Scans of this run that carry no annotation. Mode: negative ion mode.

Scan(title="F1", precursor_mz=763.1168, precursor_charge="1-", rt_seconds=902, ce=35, peakList=[(421.184,316),(433.359,111),(497.043,298),(534.403,215),(571.774,999),(659.949,240),(660.904,127),(676.238,141),(720.170,277),(721.317,143)])

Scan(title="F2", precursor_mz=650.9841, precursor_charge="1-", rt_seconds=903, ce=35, peakList=[(442.136,23),(459.112,479),(460.086,999)])

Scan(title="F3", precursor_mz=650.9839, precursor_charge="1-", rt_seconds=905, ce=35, peakList=[(416.063,21),(459.162,559),(460.068,999),(634.027,52)])

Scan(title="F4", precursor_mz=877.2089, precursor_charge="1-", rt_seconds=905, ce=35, peakList=[(534.854,999),(645.267,172),(647.270,621),(684.862,162),(777.329,285),(779.307,260)])

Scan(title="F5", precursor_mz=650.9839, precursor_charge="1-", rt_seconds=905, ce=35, peakList=[(458.987,74),(460.063,70),(461.098,999)])

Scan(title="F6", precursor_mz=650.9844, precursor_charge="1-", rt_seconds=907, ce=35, peakList=[(312.149,24),(416.035,27),(441.785,22),(445.104,28),(459.056,610),(460.101,999)])

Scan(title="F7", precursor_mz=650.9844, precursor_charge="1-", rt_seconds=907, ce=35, peakList=[(459.088,45),(460.510,210),(461.112,999)])

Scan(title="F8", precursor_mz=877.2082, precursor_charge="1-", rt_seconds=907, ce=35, peakList=[(492.851,58),(504.935,71),(534.819,95),(645.146,100),(647.241,999),(684.503,64),(685.437,309),(777.148,209)])

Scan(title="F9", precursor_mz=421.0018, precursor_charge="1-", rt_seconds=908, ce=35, peakList=[(190.972,999),(191.989,257),(193.058,169),(379.188,23),(403.955,23)])

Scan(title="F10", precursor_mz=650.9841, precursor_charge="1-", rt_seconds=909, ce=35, peakList=[(459.016,102),(460.162,43),(461.110,999)])

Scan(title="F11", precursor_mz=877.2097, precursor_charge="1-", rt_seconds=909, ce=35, peakList=[(647.356,999),(684.190,195),(685.041,930),(777.101,121),(779.569,392),(833.067,240)])

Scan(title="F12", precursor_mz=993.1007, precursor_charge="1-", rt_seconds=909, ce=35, peakList=[(650.843,326),(742.115,493),(801.545,290),(860.023,999),(892.375,247)])

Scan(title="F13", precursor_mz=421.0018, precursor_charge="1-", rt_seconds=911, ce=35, peakList=[(191.009,999),(191.921,360),(192.961,130)])

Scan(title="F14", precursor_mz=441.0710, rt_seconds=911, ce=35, peakList=[(160.903,152),(277.058,125),(317.027,159),(336.994,551),(343.002,505),(369.196,145),(374.666,404),(394.281,176),(395.868,187),(423.222,999)])

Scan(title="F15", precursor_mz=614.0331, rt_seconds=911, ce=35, peakList=[(316.980,24),(420.970,999),(422.085,557),(510.346,48),(551.383,21)])

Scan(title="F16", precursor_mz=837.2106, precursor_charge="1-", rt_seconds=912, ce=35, peakList=[(367.705,489),(606.214,510),(806.034,999)])

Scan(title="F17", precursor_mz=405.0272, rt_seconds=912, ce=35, peakList=[(172.877,48),(191.065,999),(249.043,31),(301.104,77),(387.072,164)])

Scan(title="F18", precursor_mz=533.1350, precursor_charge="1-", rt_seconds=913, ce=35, peakList=[(191.136,760),(341.303,779),(426.392,262),(458.936,999),(516.368,262)])

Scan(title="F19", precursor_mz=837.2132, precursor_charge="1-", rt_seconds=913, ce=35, peakList=[(421.407,261),(427.224,287),(607.365,999),(645.110,661),(738.917,432),(792.678,64),(795.529,158)])

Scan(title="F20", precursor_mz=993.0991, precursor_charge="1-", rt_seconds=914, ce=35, peakList=[(477.111,999),(800.211,682),(801.304,499),(847.569,845),(974.804,745)])

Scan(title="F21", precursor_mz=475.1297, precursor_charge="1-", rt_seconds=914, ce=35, peakList=[(133.156,23),(341.220,74),(370.974,224),(395.146,39),(413.023,166),(430.924,108),(438.934,22),(456.984,999)])

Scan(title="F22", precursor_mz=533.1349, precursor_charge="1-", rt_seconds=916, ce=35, peakList=[(191.045,999),(415.247,256),(515.563,105)])

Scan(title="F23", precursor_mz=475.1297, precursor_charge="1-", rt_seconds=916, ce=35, peakList=[(340.939,96),(354.951,23),(368.160,26),(370.943,255),(386.803,28),(394.962,28),(413.002,320),(431.003,69),(438.957,115),(456.891,999)])

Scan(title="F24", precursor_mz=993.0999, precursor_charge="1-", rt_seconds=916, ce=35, peakList=[(458.756,73),(707.422,308),(801.127,999),(889.037,475)])

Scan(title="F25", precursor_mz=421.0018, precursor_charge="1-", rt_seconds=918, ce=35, peakList=[(191.000,999)])

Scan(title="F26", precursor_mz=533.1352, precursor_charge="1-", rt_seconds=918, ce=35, peakList=[(191.008,980),(381.062,999),(427.358,959),(435.142,758)])

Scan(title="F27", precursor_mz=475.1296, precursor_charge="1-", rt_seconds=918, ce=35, peakList=[(341.087,133),(371.071,199),(385.032,39),(386.969,21),(395.010,53),(412.994,329),(430.885,32),(438.999,35),(456.941,999)])

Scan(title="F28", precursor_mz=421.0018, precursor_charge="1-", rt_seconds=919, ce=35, peakList=[(190.951,999),(191.995,278),(193.030,129),(379.154,28),(405.169,21)])

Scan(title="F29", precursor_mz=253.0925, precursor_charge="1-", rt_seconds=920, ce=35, peakList=[(207.116,999)])

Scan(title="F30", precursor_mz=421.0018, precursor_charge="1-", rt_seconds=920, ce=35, peakList=[(190.947,999)])

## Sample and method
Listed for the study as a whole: Petroselinum crispum, blank sample
MS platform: LTQ-FT (Thermo Fisher Scientific)
Run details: tissue: shoot; treatment: cultivation shelf grown, 34S labeled; organism: Petroselinum crispum; cultivar: Paramount
Study: LC-MS analysis of parsley
